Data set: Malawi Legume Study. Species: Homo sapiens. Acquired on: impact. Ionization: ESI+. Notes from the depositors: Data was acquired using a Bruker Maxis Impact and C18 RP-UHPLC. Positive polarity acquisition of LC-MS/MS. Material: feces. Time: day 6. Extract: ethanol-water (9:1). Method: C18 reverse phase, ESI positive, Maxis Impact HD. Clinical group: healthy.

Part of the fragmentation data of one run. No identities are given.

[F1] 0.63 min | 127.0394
84.042;10|84.961;33|98.985;4|102.973;4|116.962;4|116.979;7|127.039;100

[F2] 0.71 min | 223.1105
117.064;5|118.068;5|119.071;9|120.081;58|121.084;8|158.099;10|176.108;100|177.110;10|223.107;11

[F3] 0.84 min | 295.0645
153.950;8|165.086;7|189.969;28|208.026;8|218.019;17|230.043;7|236.027;19|254.034;18|270.940;8|272.046;100|290.057;33|290.334;8|293.111;8|295.064;35

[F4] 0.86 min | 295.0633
150.079;10|155.031;9|161.050;8|170.048;8|180.956;9|183.158;11|202.056;9|218.015;8|236.012;8|254.031;16|272.053;100|290.059;37|293.149;9|295.067;44

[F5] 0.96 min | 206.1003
118.066;9|132.082;5|143.073;7|144.079;14|146.061;33|159.094;7|170.061;4|188.071;100|189.075;12

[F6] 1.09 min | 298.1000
85.031;9|105.042;8|110.070;13|122.027;9|136.062;100|137.060;8|145.031;11|154.072;8|176.974;11|194.018;11|229.056;9|290.123;8|296.148;17|298.097;19

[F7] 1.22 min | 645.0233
364.032;51|387.004;72|423.457;60|425.448;54|439.513;74|457.461;77|474.791;72|498.921;74|521.150;98|525.983;100|536.899;86|544.962;51|560.143;77|622.039;54

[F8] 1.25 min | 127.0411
84.959;40|102.968;4|110.033;4|110.074;3|120.982;5|120.998;5|127.039;100

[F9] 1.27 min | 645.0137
105.019;49|267.022;49|293.787;47|295.960;51|410.908;44|415.911;46|421.865;51|432.857;53|465.819;77|476.917;44|494.932;44|536.329;49|545.282;56|645.021;100

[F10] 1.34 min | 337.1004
110.999;4|131.082;5|148.945;4|188.921;4|189.010;3|211.040;3|233.058;4|244.023;4|251.044;4|270.919;4|295.050;3|311.953;5|328.932;4|337.105;100

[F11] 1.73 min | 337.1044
84.083;3|116.994;4|130.062;14|134.037;3|141.071;4|176.938;4|207.799;4|208.983;3|229.974;3|246.913;3|269.016;5|286.015;4|335.032;3|337.105;100

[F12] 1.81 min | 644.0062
138.055;9|303.048;7|331.231;8|375.090;11|379.139;10|382.397;11|461.196;7|484.335;8|490.494;7|502.030;9|523.500;13|562.110;8|568.503;10|644.007;100

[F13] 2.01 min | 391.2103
145.051;10|187.110;100|189.068;10|201.062;10|204.084;10|216.092;12|229.123;32|269.031;14|269.996;10|288.905;10|325.978;10|348.874;12|367.199;29|389.219;10

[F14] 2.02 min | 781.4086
141.104;9|171.117;7|173.096;8|181.100;10|187.108;27|199.104;13|229.115;10|255.132;7|278.155;6|355.197;23|553.299;15|595.319;8|617.497;9|781.409;100

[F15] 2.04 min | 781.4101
129.107;7|171.115;16|181.100;14|187.110;28|199.108;7|328.150;8|351.906;7|355.203;21|367.202;12|553.299;14|554.301;16|634.705;7|683.331;8|781.409;100

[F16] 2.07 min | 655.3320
195.114;8|198.163;7|219.080;7|240.170;9|251.068;7|367.198;7|380.113;7|385.210;17|387.210;10|498.320;9|535.056;7|601.767;7|626.311;6|655.336;100

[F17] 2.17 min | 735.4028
126.058;14|169.098;37|195.113;18|266.151;34|266.186;14|274.143;28|371.197;100|372.195;36|451.163;11|508.040;10|558.109;13|647.043;10|647.116;17|735.404;82

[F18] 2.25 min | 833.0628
293.015;100|294.016;13|295.010;10|311.023;9|563.040;15|565.039;4

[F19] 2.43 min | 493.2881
155.120;9|213.183;5|214.194;5|219.078;6|229.200;4|251.076;8|253.083;4|265.087;20|266.086;4|322.149;4|348.124;4|419.195;4|464.266;5|493.281;100

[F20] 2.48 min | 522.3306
120.086;9|162.064;11|183.153;27|203.103;23|215.141;30|294.168;10|312.191;64|409.244;13|410.266;12|411.277;12|429.188;10|437.924;10|520.283;12|522.334;100

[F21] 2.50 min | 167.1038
84.960;30|102.971;7|125.096;4|125.986;7|138.995;7|143.996;32|148.044;9|149.046;4|150.012;4|150.932;4|151.015;4|162.007;16|165.067;5|167.106;100

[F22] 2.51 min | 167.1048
84.960;55|91.053;3|97.991;3|102.968;6|105.012;4|120.979;6|125.990;7|128.023;4|134.940;3|143.998;11|151.007;3|161.982;4|162.004;10|167.105;100

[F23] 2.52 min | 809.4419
181.097;12|199.108;22|215.138;56|278.150;13|286.176;12|367.204;16|427.217;13|480.305;12|508.235;12|563.307;10|581.331;19|643.157;12|700.145;10|809.438;100

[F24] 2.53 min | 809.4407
121.030;11|171.112;18|199.106;14|201.121;14|209.092;28|215.138;100|227.171;11|229.122;15|252.136;12|383.225;19|577.304;11|581.338;15|622.026;21|809.441;87

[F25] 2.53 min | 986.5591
128.993;8|155.122;12|265.081;10|278.754;7|328.082;8|490.046;9|493.287;100|494.290;30|510.116;9|688.614;7|711.922;9|830.041;8|875.012;8|982.976;8

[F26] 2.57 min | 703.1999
138.058;17|144.045;13|162.056;100|190.048;29|208.063;27|241.082;11|366.137;13|473.129;13|513.151;12|514.092;14|557.001;13|644.011;32|687.229;13|703.196;30

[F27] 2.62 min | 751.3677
126.054;15|138.055;58|168.066;25|181.098;10|186.079;5|199.111;9|204.086;48|366.138;100|367.140;16|407.178;6|528.274;5|545.291;27|670.346;17|731.280;6

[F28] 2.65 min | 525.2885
185.071;8|240.993;9|245.084;11|291.942;7|312.185;8|336.983;8|409.245;9|424.103;7|425.008;8|517.168;8|522.326;11|523.329;11|523.501;10|525.293;100

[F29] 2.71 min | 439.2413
119.050;29|147.044;100|148.048;8|180.100;9|201.053;10|204.103;47|256.056;10|275.174;25|292.161;7|292.202;98|293.208;18|323.097;17|423.161;8|439.244;73

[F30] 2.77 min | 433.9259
119.051;11|129.137;4|147.045;100|156.082;4|204.105;49|237.026;5|275.176;19|292.203;30|364.044;4|364.220;4|396.185;5|396.235;8

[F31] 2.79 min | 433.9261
86.094;6|110.072;5|119.050;16|129.141;4|147.044;100|156.078;10|204.103;49|218.119;4|221.128;6|274.190;9|275.175;18|292.203;38|396.233;8

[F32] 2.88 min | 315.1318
87.039;12|105.033;15|115.051;15|133.064;15|138.003;11|140.917;11|149.060;100|150.061;10|159.103;10|183.027;10|218.019;12|262.990;12|274.143;11|315.130;96

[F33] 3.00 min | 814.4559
141.074;11|161.131;24|164.111;16|370.953;10|435.264;11|574.365;11|592.391;16|593.385;11|622.057;11|634.382;12|634.418;13|754.440;48|755.445;26|814.463;100

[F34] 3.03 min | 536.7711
112.071;14|125.062;7|170.016;8|203.057;8|300.084;7|308.862;7|408.124;8|425.916;7|455.178;8|462.249;8|503.129;10|527.767;100|528.263;61|528.764;21

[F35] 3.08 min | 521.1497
145.030;12|177.027;4|177.056;100|178.057;10|265.158;5|345.113;8

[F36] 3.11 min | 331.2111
86.095;8|121.026;8|149.058;17|190.046;14|211.089;9|218.039;9|236.230;8|239.236;8|255.004;13|256.156;8|267.138;8|289.079;9|329.154;15|331.210;100

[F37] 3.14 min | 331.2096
149.062;11|197.120;3|202.083;3|216.061;3|220.775;4|228.046;3|247.092;3|271.047;3|283.110;3|296.054;3|301.106;3|311.209;3|329.192;10|331.211;100

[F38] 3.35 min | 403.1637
123.102;8|210.154;8|217.116;8|264.109;9|271.087;7|273.209;8|318.132;8|330.012;8|330.393;7|345.052;14|368.930;10|379.000;8|401.294;8|403.164;100

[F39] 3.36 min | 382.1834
119.050;24|147.045;100|148.047;25|159.100;10|218.116;9|229.037;10|235.096;13|235.145;33|236.151;24|261.130;16|334.980;9|348.056;10|359.144;10|360.158;9

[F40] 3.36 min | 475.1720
225.107;6|272.143;6|284.103;4|299.139;100|300.145;13|301.146;6|475.171;56

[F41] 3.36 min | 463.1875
84.083;5|119.084;5|187.103;5|187.148;5|243.087;6|253.957;5|254.888;5|285.155;11|320.190;6|354.155;6|403.019;6|408.929;6|415.993;5|463.184;100

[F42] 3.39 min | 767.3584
164.067;15|349.233;12|385.174;13|388.064;13|519.198;100|520.197;26|624.889;20|627.011;13|642.252;13|669.407;13|764.321;12|765.349;38|765.429;20|767.357;52

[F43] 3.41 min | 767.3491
169.102;7|184.100;9|343.165;23|519.198;100|520.208;29|526.625;8|528.223;7|591.313;8|599.658;7|642.268;7|704.454;7|765.336;11|765.420;9|767.345;31

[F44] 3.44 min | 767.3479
153.853;11|164.072;15|343.167;59|344.176;22|466.228;10|519.197;100|520.200;42|547.339;10|575.730;9|747.348;10|763.467;11|765.344;29|765.415;14|767.352;86

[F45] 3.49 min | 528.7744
83.026;2|127.042;2|145.025;2|255.211;2|325.071;2|328.921;2|329.146;2|411.774;2|416.356;4|457.207;3|457.704;4|519.770;4|520.259;3|528.772;100

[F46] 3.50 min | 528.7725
85.029;2|91.040;2|95.046;2|161.131;2|163.059;2|295.102;3|355.103;2|416.358;3|457.713;4|478.259;2|511.264;2|519.763;5|520.289;2|528.773;100

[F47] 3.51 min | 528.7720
121.097;2|140.059;2|145.048;2|166.089;2|273.169;2|345.415;2|416.351;2|457.217;5|464.027;2|478.250;2|483.138;2|497.280;2|519.769;4|528.775;100

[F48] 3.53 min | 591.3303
86.097;5|211.122;7|343.126;7|343.168;100|344.171;19|427.173;5|468.150;8|520.389;5|589.310;5

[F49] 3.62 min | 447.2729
99.991;8|129.100;7|171.116;10|208.253;10|292.987;9|341.174;7|373.066;10|375.131;7|418.886;7|422.834;8|427.996;7|430.298;8|445.237;11|447.273;100

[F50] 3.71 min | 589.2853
343.167;100|344.167;19|345.175;6|467.239;6|587.285;8

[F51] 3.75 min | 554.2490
136.077;9|197.102;7|201.988;11|382.711;6|447.197;8|448.117;8|500.215;13|501.226;7|518.233;14|536.228;25|537.229;8|551.221;7|552.232;6|554.246;100

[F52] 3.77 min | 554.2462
147.047;5|201.073;5|260.043;5|329.125;7|375.181;5|464.196;6|500.220;9|501.970;7|507.009;5|518.226;16|519.237;13|536.230;17|537.256;6|554.247;100

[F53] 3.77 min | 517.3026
131.089;8|145.102;9|197.133;7|211.148;9|227.142;10|319.243;9|337.252;21|462.267;100|463.274;25|464.274;9|480.283;17|481.277;14|482.283;8|498.277;8

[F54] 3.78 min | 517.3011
126.022;14|199.146;10|208.067;8|213.162;10|319.244;10|337.254;19|338.258;10|462.268;100|463.269;29|464.264;9|480.276;31|481.285;10|498.286;18|499.290;8

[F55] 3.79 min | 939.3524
285.119;19|299.139;100|300.147;20|303.143;14|461.154;15|475.175;35|476.187;12|601.272;19|620.179;11|760.295;10|777.266;11|777.318;16|778.299;16|939.347;12

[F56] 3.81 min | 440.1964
86.096;9|145.029;40|167.116;8|177.053;100|178.061;8|180.059;8|201.056;18|278.125;11|323.093;12|324.099;11|329.895;9|373.005;11|408.098;9|422.166;9

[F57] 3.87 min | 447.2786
145.031;76|147.083;76|179.064;83|189.086;71|206.056;73|282.989;100|287.028;68|290.976;68|337.250;76|355.785;78|390.269;98|398.152;83|426.506;76|428.243;68

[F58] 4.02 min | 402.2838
83.085;10|85.028;9|93.063;10|95.088;9|137.131;12|149.989;9|155.142;20|161.139;10|189.001;14|340.697;14|367.689;10|371.155;9|400.270;11|402.287;100

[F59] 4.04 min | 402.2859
145.003;9|147.063;9|155.143;18|199.135;9|268.931;11|286.094;11|294.164;11|323.124;9|324.766;11|371.914;9|372.121;12|378.154;9|393.136;13|402.285;100

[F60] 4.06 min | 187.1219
75.033;5|114.972;9|126.050;5|133.064;3|145.133;6|145.987;3|163.116;9|165.987;5|167.106;3|172.985;5|175.106;6|176.023;5|181.951;8|187.122;100

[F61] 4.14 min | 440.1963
145.028;31|146.007;6|149.064;8|174.066;7|175.110;7|177.056;100|178.056;12|222.996;6|264.080;8|265.162;7|308.069;14|325.106;6|351.089;5|387.472;6

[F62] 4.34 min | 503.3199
95.085;9|149.132;9|166.090;12|212.128;9|278.992;10|349.063;11|394.992;9|413.253;10|428.210;10|439.695;9|445.944;11|451.138;11|501.344;17|503.322;100

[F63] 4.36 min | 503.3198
203.147;7|275.141;7|278.925;7|338.267;6|348.167;9|354.872;7|395.087;8|444.062;6|461.164;9|466.982;7|478.130;7|501.266;7|501.326;9|503.320;100

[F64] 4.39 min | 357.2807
101.060;9|107.086;8|129.093;7|133.101;13|147.116;12|161.134;10|175.148;8|189.164;7|190.163;7|201.161;10|215.180;8|221.155;10|355.274;9|357.279;100

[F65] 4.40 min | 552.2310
175.152;7|195.143;6|269.178;9|395.228;8|396.223;10|413.239;19|432.258;6|449.267;6|493.197;10|511.211;25|512.234;6|529.217;100|530.231;31|531.167;6

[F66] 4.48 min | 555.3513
86.097;13|142.940;9|355.263;81|356.268;29|357.283;39|358.278;13|373.275;100|374.277;33|391.291;13|392.280;10|493.204;28|529.223;9|530.215;23|531.207;14

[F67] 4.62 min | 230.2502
85.100;14|97.104;6|113.066;8|148.057;6|156.104;6|158.929;7|178.016;8|184.006;4|199.122;6|203.051;7|205.130;5|226.963;5|230.250;100

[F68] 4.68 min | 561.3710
159.116;65|203.189;72|214.041;70|215.196;74|219.065;67|223.047;84|263.942;74|269.231;77|285.254;100|471.047;95|488.067;67|509.203;84|538.814;67|559.280;95

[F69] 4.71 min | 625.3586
245.937;7|247.935;7|287.948;5|290.933;7|331.954;5|393.974;5|395.297;6|413.299;5|475.997;8|540.011;13|622.029;100|623.034;35

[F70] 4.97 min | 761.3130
140.067;9|245.001;9|297.112;9|299.141;100|300.138;13|384.974;13|462.230;8|475.174;54|476.177;21|638.976;8|660.044;9|694.956;9|717.963;9|759.298;11

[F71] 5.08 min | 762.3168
241.135;16|297.129;10|299.143;100|299.184;10|300.145;18|414.079;16|475.167;54|476.170;26|504.764;11|583.253;13|599.560;11|624.463;15|671.411;11|683.859;11

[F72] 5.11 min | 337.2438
138.970;52|161.009;44|178.977;69|199.043;56|213.065;100|274.052;54|276.911;38|285.186;52|295.885;48|301.012;48|317.082;54|319.159;63|322.098;44|324.147;54

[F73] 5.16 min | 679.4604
120.083;4|220.008;4|228.027;5|237.150;4|272.992;4|317.841;5|450.224;4|479.927;4|481.670;5|520.509;4|538.533;6|676.372;5|677.371;6|679.463;100

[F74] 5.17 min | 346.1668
76.022;4|85.029;56|85.083;5|146.023;4|184.181;8|209.112;5|226.256;8|285.211;10|326.264;6|344.280;100

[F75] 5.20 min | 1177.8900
339.269;4|357.281;100|358.282;29|375.292;15|785.595;40|786.600;19

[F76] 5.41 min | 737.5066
184.076;6|189.097;2|252.264;2|484.918;3|489.054;2|491.164;2|520.386;2|537.249;2|596.049;2|651.800;2|705.879;2|717.321;2|734.667;2|737.503;100

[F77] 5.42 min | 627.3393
324.981;8|347.097;100|348.098;11|349.925;9|361.048;9|434.323;9|442.056;9|484.953;8|499.068;9|583.134;9|624.036;27|624.318;9|625.325;11|627.344;59

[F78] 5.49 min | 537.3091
191.018;7|217.995;7|249.982;11|250.949;9|258.890;8|295.189;8|359.175;7|410.151;7|441.077;11|467.419;10|470.017;9|481.218;8|535.163;7|537.307;100

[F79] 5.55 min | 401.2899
115.964;7|133.040;5|136.899;5|149.061;5|191.179;5|253.139;6|258.928;5|321.162;5|339.224;5|346.015;5|359.187;6|391.862;6|399.318;11|401.291;100

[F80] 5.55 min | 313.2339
102.972;5|149.061;31|166.972;5|167.020;7|195.172;6|227.077;5|238.262;5|254.261;5|266.254;4|266.910;4|279.147;4|284.926;5|311.708;6|313.238;100

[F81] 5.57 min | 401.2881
95.087;6|133.062;8|179.023;6|218.906;6|224.170;9|236.046;6|253.002;8|263.310;7|336.413;8|346.133;6|367.187;12|373.108;7|385.350;7|401.289;100

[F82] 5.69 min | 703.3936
135.011;9|184.073;34|186.078;16|226.068;11|251.948;7|254.770;7|325.277;9|331.219;7|541.345;18|615.031;7|644.036;24|666.362;8|674.268;10|703.389;100

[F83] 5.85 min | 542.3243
86.095;7|104.109;8|105.106;11|146.991;9|184.068;6|226.902;6|260.053;7|337.273;6|367.652;6|483.246;34|484.244;10|539.314;11|539.812;9|542.328;100

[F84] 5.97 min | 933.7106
261.101;8|319.195;11|337.208;43|338.209;4|343.220;4|355.219;94|356.222;20|357.233;5|373.231;13|635.461;100|636.464;43|637.465;7

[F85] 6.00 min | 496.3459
184.074;100|185.075;6|239.240;4|313.278;15|331.285;5|496.342;22

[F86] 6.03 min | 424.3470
85.028;23|140.114;6|143.057;8|144.103;6|165.061;6|180.095;8|230.930;7|331.219;10|337.198;8|355.181;6|356.234;6|372.022;6|415.060;7|424.343;100

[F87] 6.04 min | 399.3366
85.030;100|110.961;13|129.079;16|203.183;12|215.022;17|255.163;12|271.928;13|283.251;14|316.913;12|338.941;16|359.071;16|361.385;14|380.183;16|381.253;13

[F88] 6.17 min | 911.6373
104.105;9|233.014;7|317.070;6|317.135;6|348.959;6|427.145;6|528.315;7|561.738;5|711.987;6|751.727;7|770.893;6|826.405;6|907.679;7|911.633;100

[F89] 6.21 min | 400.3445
85.029;20|139.034;7|181.106;7|184.074;7|239.234;15|277.118;9|293.142;9|333.127;9|348.115;7|357.002;12|379.740;9|380.116;8|398.331;18|400.348;100

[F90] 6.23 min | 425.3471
85.029;100|125.035;22|166.054;19|171.111;17|174.871;16|176.989;17|237.038;19|247.247;16|341.098;22|346.067;17|383.103;18|383.975;21|404.820;17|425.342;97

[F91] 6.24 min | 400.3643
85.031;89|142.057;24|172.951;23|174.089;25|186.067;20|290.924;22|337.151;24|341.272;60|342.295;21|343.124;23|359.994;22|369.074;21|374.068;20|398.331;100
